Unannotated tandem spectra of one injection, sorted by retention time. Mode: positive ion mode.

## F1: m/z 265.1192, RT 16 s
mz,intensity
81.049,10
113.033,15
122.075,100
123.077,6
126.042,9
144.052,68
145.056,4

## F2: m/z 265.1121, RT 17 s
mz,intensity
81.045,16
113.030,19
122.072,100
123.074,7
126.037,11
144.048,67
145.051,8

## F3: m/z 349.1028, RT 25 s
mz,intensity
108.044,18
110.059,4
136.038,91
137.043,5
152.068,4
154.048,27
178.047,100
179.050,9
196.058,56
197.060,8

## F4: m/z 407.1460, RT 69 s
mz,intensity
87.102,6
105.034,4
120.081,4
136.041,13
148.074,4
152.036,8
165.059,6
165.106,6
176.071,100
177.074,14
194.081,70
195.082,6
196.056,4
196.105,4
201.065,5
212.089,45
213.099,5
217.129,5
236.096,4
254.082,4
260.104,4
300.032,4
390.141,4

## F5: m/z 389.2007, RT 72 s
mz,intensity
96.046,6
108.045,5
115.072,5
136.040,36
148.075,6
149.022,14
159.078,6
161.071,10
163.078,6
176.067,8
177.057,8
178.048,100
191.061,5
192.074,6
196.058,29
197.124,11
221.067,8
351.064,11
369.073,7
375.252,5

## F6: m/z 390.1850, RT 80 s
mz,intensity
108.041,9
110.060,11
136.039,64
137.041,8
149.019,10
152.067,8
152.102,8
154.049,6
169.069,6
171.146,5
176.064,10
178.048,100
179.049,9
196.059,88
196.145,9
197.063,14
215.136,6

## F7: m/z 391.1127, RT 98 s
mz,intensity
136.041,25
137.040,4
146.076,4
149.020,27
178.050,78
179.051,6
183.119,5
188.149,4
195.090,5
196.060,100
196.140,4
197.072,8
198.049,4
209.059,5
213.118,5
279.106,4
303.131,4
324.129,4
337.061,4
354.032,4
372.151,5
389.237,6

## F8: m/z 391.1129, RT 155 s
mz,intensity
108.046,6
136.039,33
137.044,5
150.056,3
152.073,6
154.047,6
178.048,100
179.052,5
196.060,68
197.065,13

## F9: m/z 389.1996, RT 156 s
mz,intensity
86.097,5
108.044,6
110.073,5
129.101,4
136.040,71
140.044,6
152.067,5
178.050,100
179.052,10
196.059,82
197.067,14
291.041,6
307.068,3
333.049,5
351.060,16
352.068,4
369.079,7

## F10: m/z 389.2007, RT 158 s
mz,intensity
108.046,5
136.039,49
140.044,6
152.070,7
154.048,4
178.050,100
179.054,6
196.060,56
197.065,13
212.104,5
309.045,4
333.050,10
351.061,17
352.063,6
369.072,14

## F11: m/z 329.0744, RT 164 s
mz,intensity
192.066,5
193.074,4
196.040,6
209.069,8
221.069,6
224.033,8
237.063,7
249.064,32
250.069,5
265.059,37
266.062,6
267.074,8
283.069,11
293.053,100
294.057,15
311.064,50
312.066,7

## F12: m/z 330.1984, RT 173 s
mz,intensity
86.098,9
116.071,17
120.082,3
129.101,3
136.075,5
152.071,3
169.031,3
173.129,7
178.099,4
185.162,6
187.142,26
201.121,4
212.105,3
215.137,6
265.064,4
267.990,3
284.081,3
293.056,52
294.061,13
311.066,100
312.067,16
328.183,5

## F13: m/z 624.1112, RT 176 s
mz,intensity
110.069,9
120.083,8
136.077,7
186.088,6
187.103,8
196.053,6
214.121,6
226.040,24
231.115,7
234.003,10
243.128,6
244.045,7
252.023,9
270.026,60
288.041,11
341.075,11
342.080,8
359.091,13
360.092,7
367.055,12
385.071,100
386.070,17
403.080,31
405.055,6
429.058,34
447.068,61
448.062,12
449.076,8

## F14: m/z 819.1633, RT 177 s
mz,intensity
385.065,11
403.080,11
429.058,33
430.059,7
431.059,3
447.067,100
448.068,21

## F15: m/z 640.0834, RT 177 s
mz,intensity
136.077,24
178.047,13
181.104,8
196.056,14
199.108,7
205.085,8
229.134,9
249.118,8
260.184,8
267.986,16
269.986,9
322.177,8
340.129,8
374.046,7
381.031,9
383.030,85
384.031,17
400.034,17
401.040,19
427.019,37
429.040,7
442.026,7
443.043,7
444.020,32
445.026,100
446.031,21
463.039,11
638.318,8

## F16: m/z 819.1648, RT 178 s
mz,intensity
301.070,4
385.072,16
403.077,14
404.087,3
429.060,49
430.068,7
447.069,100
448.073,28
449.074,8
470.087,4

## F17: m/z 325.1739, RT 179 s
mz,intensity
107.061,22
108.046,5
110.072,4
136.085,3
161.104,4
162.087,4
163.083,5
176.072,5
180.128,3
189.103,34
190.103,5
193.108,3
207.111,100
208.115,6
225.120,6
280.171,4
325.172,24

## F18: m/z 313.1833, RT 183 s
mz,intensity
105.069,6
113.024,7
129.060,10
133.034,6
147.110,6
148.041,13
152.114,6
165.047,9
166.048,32
183.113,7
193.095,9
195.107,11
196.108,6
209.124,10
211.051,15
212.164,6
214.095,6
225.100,10
235.129,10
247.084,7
276.085,7
294.080,6
295.093,10
296.074,10
311.097,18
311.156,20
311.199,12
313.185,100

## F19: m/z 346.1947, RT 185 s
mz,intensity
136.074,19
142.085,12
148.039,17
166.049,35
172.076,10
178.087,14
182.079,20
183.092,12
187.109,19
196.095,15
197.070,10
199.087,13
201.123,13
211.084,44
212.093,19
226.078,13
227.117,16
239.079,29
241.095,24
253.093,33
255.110,11
271.108,39
299.102,94
300.109,23
313.116,11
314.101,10
317.109,35
331.127,100

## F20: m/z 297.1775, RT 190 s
mz,intensity
80.049,8
86.102,4
90.035,4
91.059,4
94.065,7
101.058,7
102.034,4
114.062,3
119.021,3
120.080,14
132.082,4
146.025,6
150.097,4
151.102,4
162.055,4
164.035,5
180.101,100
181.073,4
181.103,15
193.035,4
196.099,5
201.095,6
221.080,3
222.063,4
227.152,4
244.162,4
258.139,4
297.178,5

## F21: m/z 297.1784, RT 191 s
mz,intensity
80.050,13
95.058,6
97.071,11
101.061,21
106.064,14
108.076,11
110.076,8
120.079,12
123.105,7
134.094,22
136.074,11
137.108,12
139.053,7
148.081,7
150.088,11
163.048,9
164.108,10
165.047,8
175.061,6
180.101,100
181.104,10
207.177,8
208.019,7
209.111,9
212.071,12
220.056,7
279.164,7
297.178,24

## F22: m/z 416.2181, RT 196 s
mz,intensity
110.073,17
120.076,9
137.059,5
138.092,12
139.096,10
141.101,5
143.117,7
159.092,5
166.051,5
185.162,15
197.122,7
199.070,8
201.122,6
203.139,8
207.108,5
210.079,6
215.135,6
223.153,10
229.149,14
231.121,6
243.128,6
249.130,6
251.144,11
257.142,6
273.121,100
274.127,24
315.122,5
414.174,7

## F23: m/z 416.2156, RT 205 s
mz,intensity
136.038,4
138.091,3
183.113,4
210.073,6
227.117,6
255.111,39
256.110,7
273.121,100
274.126,18
275.111,3

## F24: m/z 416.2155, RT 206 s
mz,intensity
130.065,4
138.090,8
213.103,3
227.117,5
255.112,36
256.114,8
260.089,3
273.121,100
274.124,14

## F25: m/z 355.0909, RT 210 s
mz,intensity
147.109,3
207.087,4
208.091,4
247.081,9
263.078,5
275.079,9
291.071,9
293.089,8
319.067,100
320.074,15
337.078,68
338.077,8
355.088,14

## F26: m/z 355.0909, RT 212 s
mz,intensity
142.065,3
158.068,4
216.103,5
235.089,4
247.084,7
263.081,9
275.076,12
291.077,11
293.092,5
309.085,5
319.069,100
320.071,14
321.073,5
337.079,67
338.081,9
355.086,14

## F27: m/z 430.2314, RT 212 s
mz,intensity
255.112,32
256.114,3
273.120,100
274.125,16
304.113,3

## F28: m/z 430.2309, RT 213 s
mz,intensity
130.066,5
213.100,4
227.114,3
255.110,40
256.114,7
273.119,100
274.123,19

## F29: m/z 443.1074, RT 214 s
mz,intensity
86.096,9
136.037,16
160.037,14
164.033,11
178.044,11
187.144,8
226.050,27
228.061,14
243.130,14
246.072,11
254.041,32
272.052,53
273.053,17
290.063,15
359.098,25
361.079,12
371.068,12
387.096,13
388.101,13
389.075,45
389.109,15
390.074,14
405.103,19
406.110,16
407.083,100
408.085,30
425.095,27
426.100,11

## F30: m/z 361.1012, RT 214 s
mz,intensity
100.078,3
106.067,10
107.082,3
110.070,3
124.076,7
134.059,25
136.081,4
144.080,5
152.068,8
159.088,5
162.054,88
163.057,9
166.067,4
180.063,100
180.102,5
181.063,7
182.065,4
190.051,6
190.095,3
194.080,6
212.130,3
215.052,3
263.105,4
271.133,4
286.107,3
333.172,4
341.072,3
343.129,10

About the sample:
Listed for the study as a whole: Homo sapiens, Bacteria
Mass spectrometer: Orbitrap Fusion
Study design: Fecal samples from patients with ulcerative colitis of varying endoscopic severity were profiled by metabolomics and TMT metaproteomics. The design compares severity groups (UC 1 to 5) based on clinical endoscopic scores.
Preparation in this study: Fecal samples; TMT MS3 quantitative proteomics on Orbitrap Fusion; metabolomics by LC-MS/MS on Bruker Maxis qTOF.
Project: UC Severity Multiomics MSV000082094
